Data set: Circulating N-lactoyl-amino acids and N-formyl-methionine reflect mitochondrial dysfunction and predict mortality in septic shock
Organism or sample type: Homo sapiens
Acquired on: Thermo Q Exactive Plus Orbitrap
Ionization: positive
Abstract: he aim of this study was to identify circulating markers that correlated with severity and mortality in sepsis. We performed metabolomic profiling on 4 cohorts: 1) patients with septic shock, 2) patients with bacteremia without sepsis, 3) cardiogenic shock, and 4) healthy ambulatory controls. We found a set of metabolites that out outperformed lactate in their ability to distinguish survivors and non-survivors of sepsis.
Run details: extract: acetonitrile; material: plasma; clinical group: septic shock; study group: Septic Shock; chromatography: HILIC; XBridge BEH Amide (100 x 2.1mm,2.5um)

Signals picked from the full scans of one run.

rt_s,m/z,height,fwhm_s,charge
355,511.970,4.8e5,7,-
355,123.053,3.3e5,5,-
355,951.004,3.0e5,5,-
355,187.024,3.0e5,23,-
356,446.049,7.2e5,6,-
356,528.053,6.4e5,6,-
356,610.055,4.5e5,5,-
356,269.048,4.4e5,34,-
356,304.026,4.3e5,5,-
356,269.027,3.3e5,7,-
356,605.954,2.9e5,11,-
358,364.047,1.2e6,7,-
358,478.026,1.1e6,7,-
358,396.023,1.1e6,6,-
358,481.036,1.1e6,6,-
358,399.033,1.0e6,6,-
358,563.039,8.1e5,5,-
358,257.009,8.1e5,5,-
358,110.071,6.7e5,8,-
358,645.041,5.2e5,5,-
358,642.031,4.7e5,6,-
358,419.984,4.7e5,6,-
358,551.004,4.1e5,5,-
358,583.990,3.4e5,5,-
359,106.050,1.1e6,6,-
359,109.060,1.1e6,7,-
359,337.981,8.6e5,6,-
359,560.029,7.3e5,6,-
359,340.991,6.4e5,7,-
359,90.977,6.2e5,34,-
359,253.999,6.1e5,7,-
359,422.994,4.9e5,5,-
359,501.987,2.8e5,5,-
359,669.003,2.7e5,5,-
359,908.984,2.6e5,5,-
360,87.977,1.1e6,37,-
360,423.034,9.2e5,6,-
360,199.006,4.3e5,8,-
360,255.978,2.5e5,5,-
360,949.484,2.4e5,8,-
360,128.904,1.9e5,20,-
361,362.095,1.2e6,5,-
361,505.036,6.9e5,8,-
361,587.040,6.1e5,8,-
361,109.026,5.2e5,5,-
361,296.066,4.7e5,5,-
361,669.042,3.6e5,6,-
361,446.995,3.4e5,8,-
361,364.992,3.2e5,6,-
361,549.498,2.2e5,6,-
362,902.923,7.1e5,18,-
362,281.009,6.2e5,7,-
362,686.436,5.8e5,17,-
362,332.106,3.9e5,5,-
363,261.046,6.0e5,5,-
363,105.005,5.9e5,17,-
363,294.938,5.8e5,18,-
363,239.064,5.3e5,5,-
363,140.068,4.7e5,24,-
363,520.945,2.9e5,21,-
363,105.008,2.7e5,15,-
364,168.946,1.2e6,10,-
364,586.891,8.9e5,20,-
364,955.904,3.6e5,7,-
364,657.414,2.6e5,14,-
364,400.903,2.4e5,11,-
364,318.900,2.3e5,7,-
364,80.948,1.9e5,18,-
364,105.582,1.7e5,14,-
366,176.103,1.2e6,6,-
366,750.897,9.3e5,16,-
366,574.911,9.1e5,14,-
366,668.894,8.9e5,18,-
366,832.900,8.4e5,21,1
366,615.912,8.3e5,17,-
366,492.907,7.7e5,10,-
366,274.911,6.4e5,13,-
366,104.980,5.8e5,33,-
366,378.012,5.8e5,5,-
366,709.895,5.0e5,11,-
366,545.889,4.8e5,11,-
366,809.440,4.5e5,18,-
366,850.442,4.4e5,13,2
366,460.924,4.3e5,15,-
366,422.885,4.2e5,10,-
366,522.430,3.7e5,10,-
366,451.906,3.5e5,9,-
366,378.921,3.3e5,13,-
366,481.916,3.2e5,9,-
366,706.933,3.0e5,18,-
366,766.928,2.5e5,13,-
366,128.937,1.9e5,9,-
366,510.936,1.8e5,9,-
366,71.657,1.6e5,8,-
367,128.959,1.0e6,36,-
367,548.079,7.9e5,5,-
367,520.920,7.7e5,18,-
367,861.921,7.6e5,11,-
367,159.076,7.5e5,5,-
367,466.076,5.9e5,6,-
367,914.902,5.1e5,11,-
367,630.082,4.7e5,6,-
367,482.906,4.4e5,17,-
367,873.903,4.2e5,18,-
367,129.003,2.7e5,21,-
367,967.886,2.6e5,9,-
367,844.881,2.4e5,15,-
367,885.883,2.3e5,13,-
367,138.013,1.5e5,15,-
368,518.966,1.1e6,18,-
368,182.115,1.0e6,6,-
368,633.454,9.9e5,17,2
368,797.460,9.1e5,11,-
368,891.443,4.7e5,13,2
368,354.009,3.5e5,32,-
368,710.962,2.1e5,11,-
369,849.940,1.2e6,17,1
369,128.958,1.1e6,25,-
369,128.949,9.6e5,28,-
369,960.965,9.6e5,10,2
369,130.958,9.3e5,24,-
369,660.964,8.6e5,17,-
369,656.913,8.5e5,14,-
369,756.459,8.3e5,9,-
369,779.918,8.1e5,18,-
369,820.920,6.9e5,17,-
369,738.917,6.6e5,22,2
369,943.925,6.2e5,17,-
369,662.975,6.1e5,11,-
369,609.994,6.1e5,10,-
369,810.917,5.9e5,13,-
369,602.922,5.7e5,16,-
369,768.439,5.1e5,14,2
369,592.954,5.0e5,5,-
369,604.433,4.8e5,10,-
369,542.927,4.7e5,18,-
369,457.467,4.0e5,9,-
369,128.960,3.9e5,36,-
369,984.925,3.9e5,11,-
369,269.031,3.5e5,28,-
369,966.023,3.3e5,9,-
369,106.972,3.2e5,22,-
369,187.013,2.6e5,14,-
369,212.973,2.3e5,37,-
369,135.003,2.2e5,6,-
369,73.551,1.8e5,11,-
370,704.953,1.2e6,14,-
370,785.480,1.0e6,9,-
370,510.449,1.0e6,17,-
370,75.444,1.0e6,7,-
370,128.949,1.0e6,20,-
370,931.944,9.5e5,9,-
370,786.954,8.8e5,18,1
370,269.148,6.7e5,17,-
370,728.915,6.1e5,16,-
370,650.996,5.9e5,11,2
370,580.972,5.6e5,10,-
370,908.484,5.4e5,10,2
370,624.930,4.8e5,20,-
370,427.945,4.8e5,6,-
370,645.435,4.7e5,22,-
370,932.445,4.5e5,13,-
370,187.081,4.1e5,16,-
370,269.027,4.1e5,13,-
370,862.422,3.1e5,13,-
370,884.523,2.9e5,7,-
370,788.935,2.6e5,14,-
370,944.424,2.5e5,15,-
370,898.926,2.0e5,9,-
370,128.962,1.8e5,22,-
370,892.919,1.6e5,10,-
370,72.219,1.5e5,6,-
371,744.477,1.2e6,10,-
371,715.457,9.9e5,11,-
371,742.967,7.3e5,11,-
371,458.969,6.1e5,16,-
371,269.022,6.0e5,25,-
371,563.432,4.6e5,18,-
371,268.847,3.5e5,8,-
371,824.970,3.2e5,26,-
371,814.998,3.0e5,11,-
371,780.419,3.0e5,17,-
371,555.000,2.8e5,14,-
372,638.012,1.1e6,9,2
372,972.945,1.1e6,15,-
372,104.957,8.4e5,29,-
372,937.004,7.8e5,9,-
372,268.852,6.6e5,15,-
372,104.999,5.9e5,13,-
372,679.515,5.9e5,8,-
372,104.981,5.6e5,8,-
372,186.911,4.3e5,15,-
372,903.424,3.4e5,16,-
372,874.968,2.4e5,6,-
372,481.429,2.4e5,17,-
372,360.947,2.1e5,7,-
372,164.029,1.7e5,7,-
372,524.953,1.6e5,6,-
374,802.018,1.1e6,7,-
374,826.482,1.0e6,8,-
